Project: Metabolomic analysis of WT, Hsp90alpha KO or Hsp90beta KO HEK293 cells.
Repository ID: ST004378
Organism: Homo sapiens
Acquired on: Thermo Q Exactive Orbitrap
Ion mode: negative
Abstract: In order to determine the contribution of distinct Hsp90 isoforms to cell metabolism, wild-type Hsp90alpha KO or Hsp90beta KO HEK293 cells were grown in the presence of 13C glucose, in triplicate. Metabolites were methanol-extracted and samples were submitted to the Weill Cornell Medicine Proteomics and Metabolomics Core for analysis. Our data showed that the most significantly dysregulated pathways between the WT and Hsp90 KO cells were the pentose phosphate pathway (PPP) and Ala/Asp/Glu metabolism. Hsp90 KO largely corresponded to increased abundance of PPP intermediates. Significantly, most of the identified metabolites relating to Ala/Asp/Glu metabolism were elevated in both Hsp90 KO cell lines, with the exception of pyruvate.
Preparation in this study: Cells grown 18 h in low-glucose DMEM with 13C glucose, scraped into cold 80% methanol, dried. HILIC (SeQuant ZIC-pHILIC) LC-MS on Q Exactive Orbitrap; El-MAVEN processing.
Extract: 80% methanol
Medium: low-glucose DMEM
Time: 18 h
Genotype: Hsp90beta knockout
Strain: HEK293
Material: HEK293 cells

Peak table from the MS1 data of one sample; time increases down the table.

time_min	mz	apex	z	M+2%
12.39	176.873	1.1e5	-	-
12.39	315.453	9.9e4	-	-
12.39	134.480	9.6e4	-	-
12.39	140.977	9.1e4	-	-
12.39	192.024	5.0e4	-	-
12.39	107.247	4.5e4	-	-
12.39	132.302	3.4e4	-	-
12.41	96.963	2.9e5	-	-
12.41	782.821	2.9e5	-	-
12.41	96.977	2.1e5	-	-
12.41	198.918	1.8e5	-	-
12.41	96.979	1.6e5	-	-
12.41	153.190	1.2e5	-	-
12.41	176.949	1.1e5	-	-
12.41	96.955	7.6e4	-	-
12.41	148.033	5.7e4	-	-
12.41	159.965	5.3e4	-	-
12.43	292.940	4.5e5	-	-
12.43	193.028	4.5e5	-	-
12.43	291.005	2.7e5	-	-
12.43	274.913	2.1e5	-	-
12.43	292.945	1.4e5	-	-
12.43	194.921	1.4e5	-	-
12.43	86.025	1.1e5	-	-
12.43	490.881	1.1e5	-	-
12.43	80.963	1.0e5	-	-
12.43	229.012	8.7e4	-	-
12.43	425.038	8.6e4	-	-
12.43	215.033	6.7e4	-	-
12.43	89.026	5.1e4	-	-
12.43	78.962	4.5e4	-	-
12.45	115.050	4.1e5	-	-
12.45	194.962	3.3e5	-	-
12.45	420.021	2.3e5	-	-
12.45	475.989	9.2e4	-	-
12.45	157.025	8.4e4	-	-
12.45	184.061	8.1e4	-	-
12.45	158.922	5.5e4	-	-
12.47	207.051	1.7e5	-	-
12.47	99.020	1.3e5	-	-
12.47	978.785	1.1e5	-	-
12.47	79.966	7.9e4	-	-
12.49	322.044	4.4e5	-	-
12.49	171.139	2.3e5	-	-
12.49	791.333	1.5e5	-	-
12.49	327.061	1.4e5	-	-
12.49	136.040	1.3e5	-	-
12.49	489.993	1.0e5	-	-
12.49	889.314	1.0e5	-	-
12.49	127.003	7.6e4	-	-
12.49	325.054	7.2e4	-	-
12.49	525.941	4.4e4	-	-
12.51	130.042	3.3e5	-	-
12.51	198.017	7.9e4	-	-
12.51	175.025	7.1e4	-	-
12.51	146.028	6.8e4	-	-
12.51	324.051	3.9e4	-	-
12.53	259.022	5.2e5	-	-
12.53	193.953	1.2e5	-	-
12.53	123.009	1.2e5	-	-
12.53	938.305	8.2e4	-	-
12.53	338.989	7.1e4	-	-
12.53	292.792	3.2e4	-	-
12.55	356.999	3.2e5	-	-
12.55	221.067	1.1e5	-	-
12.55	96.980	9.7e4	-	-
12.55	154.051	8.6e4	-	-
12.55	262.032	6.2e4	-	-
12.55	87.045	6.0e4	-	-
12.55	85.004	5.9e4	-	-
12.57	289.115	1.4e5	-	-
12.57	135.945	1.0e5	-	-
12.57	96.983	6.8e4	-	-
12.57	449.152	6.2e4	-	-
12.57	165.019	5.2e4	-	-
12.59	139.004	2.0e5	-	-
12.59	195.016	1.1e5	-	-
12.59	168.043	1.1e5	-	-
12.59	387.092	6.2e4	-	-
12.59	103.031	5.9e4	-	-
12.59	198.893	5.8e4	-	-
12.59	454.976	5.2e4	-	-
12.61	74.025	3.2e5	-	-
12.61	94.972	1.2e5	-	-
12.61	840.326	1.1e5	-	-
12.61	121.039	7.3e4	-	-
12.61	145.087	7.2e4	-	-
12.61	138.031	6.0e4	-	-
12.61	239.129	4.9e4	-	-
12.63	178.973	5.4e5	-	-
12.63	363.019	4.1e5	-	-
12.63	147.020	2.4e5	-	-
12.63	408.108	2.1e5	-	-
12.63	96.995	1.6e5	-	-
12.63	197.895	1.5e5	-	-
12.63	334.880	1.5e5	-	-
12.63	194.925	9.2e4	-	-
12.63	261.029	5.7e4	-	-
12.63	264.039	5.6e4	-	-
12.63	987.299	5.1e4	-	-
12.63	183.102	4.8e4	-	-
12.63	91.031	4.5e4	-	-
12.66	534.804	8.3e4	-	-
12.66	460.996	7.7e4	-	-
12.66	84.991	6.8e4	-	-
12.66	183.005	6.6e4	-	-
12.66	180.030	6.3e4	-	-
12.66	125.044	6.2e4	-	-
12.66	169.025	5.8e4	-	-
12.66	331.000	4.5e4	-	-
12.66	308.072	4.2e4	-	-
12.68	155.010	8.3e4	-	-
12.68	260.025	4.6e4	-	-
12.70	263.036	6.9e4	-	-
12.70	182.021	5.9e4	-	-
12.70	148.052	4.4e4	-	-
12.70	152.072	3.9e4	-	-
12.72	171.981	7.5e4	-	-
12.72	194.900	7.5e4	-	-
12.72	199.097	4.9e4	-	-
12.72	116.972	4.8e4	-	-
12.72	359.005	3.8e4	-	-
12.72	178.051	3.2e4	-	-
12.74	74.025	3.2e5	-	-
12.74	99.009	2.0e5	-	-
12.74	162.031	7.8e4	-	-
12.74	141.056	6.8e4	-	-
12.74	145.019	6.7e4	-	-
12.74	160.061	6.0e4	-	-
12.74	361.012	5.9e4	-	-
12.74	436.827	5.8e4	-	-
12.74	157.062	5.0e4	-	-
12.74	140.994	4.6e4	-	-
12.74	117.075	4.4e4	-	-
12.76	804.803	9.8e4	-	-
12.76	163.025	6.7e4	-	-
12.76	171.078	6.3e4	-	-
12.76	148.044	5.9e4	-	-
12.76	238.981	4.0e4	-	-
12.76	128.072	3.7e4	-	-
12.78	241.059	3.9e5	-	-
12.78	391.021	1.5e5	-	-
12.78	339.036	1.4e5	-	-
12.78	706.822	1.4e5	-	-
12.78	172.025	1.1e5	-	-
12.78	130.061	9.9e4	-	-
12.78	169.062	6.1e4	-	-
12.78	128.040	4.7e4	-	-
12.78	100.040	4.4e4	-	-
12.78	178.015	4.2e4	-	-
12.78	194.916	4.0e4	-	-
12.78	172.098	3.8e4	-	-
12.78	192.067	3.5e4	-	-
12.78	534.990	3.2e4	-	-
12.80	610.804	2.8e5	-	-
12.80	294.049	9.5e4	-	-
12.80	291.040	6.3e4	-	-
12.80	166.018	4.7e4	-	-
12.80	211.061	3.8e4	-	-
12.80	891.792	3.4e4	-	-
12.80	134.036	3.2e4	-	-
12.82	194.939	3.2e5	-	-
12.82	99.009	2.0e5	-	-
12.82	296.056	1.8e5	-	-
12.82	161.045	1.2e5	-	-
12.82	103.004	1.2e5	-	-
12.82	394.033	1.1e5	-	-
12.82	392.026	6.5e4	-	-
12.82	902.784	6.5e4	-	-
12.82	208.036	4.4e4	-	-
12.82	157.014	4.1e4	-	-
12.82	154.034	4.1e4	-	-
12.82	632.786	4.1e4	-	-
12.82	296.895	3.9e4	-	-
12.82	316.909	3.7e4	-	-
12.82	149.036	3.7e4	-	-
12.84	510.859	5.1e5	-	-
12.84	608.839	2.6e5	-	-
12.84	96.967	1.8e5	-	-
12.84	293.046	1.1e5	-	-
12.84	624.807	6.1e4	-	-
12.84	428.856	5.3e4	-	-
12.84	398.886	4.8e4	-	-
12.84	139.040	4.8e4	-	-
12.84	389.016	4.0e4	-	-
12.84	526.824	3.8e4	-	-
12.84	180.067	3.7e4	-	-
12.84	103.015	3.5e4	-	-
12.87	120.038	3.2e5	-	-
12.87	178.884	8.5e4	-	-
12.87	155.071	8.4e4	-	-
12.87	185.057	7.3e4	-	-
12.87	292.043	5.9e4	-	-
12.87	95.976	5.9e4	-	-
12.87	72.009	5.6e4	-	-
12.87	149.027	5.0e4	-	-
12.87	154.026	4.0e4	-	-
12.87	575.310	3.2e4	-	-
12.89	136.024	3.2e5	-	-
12.89	387.010	2.0e5	-	-
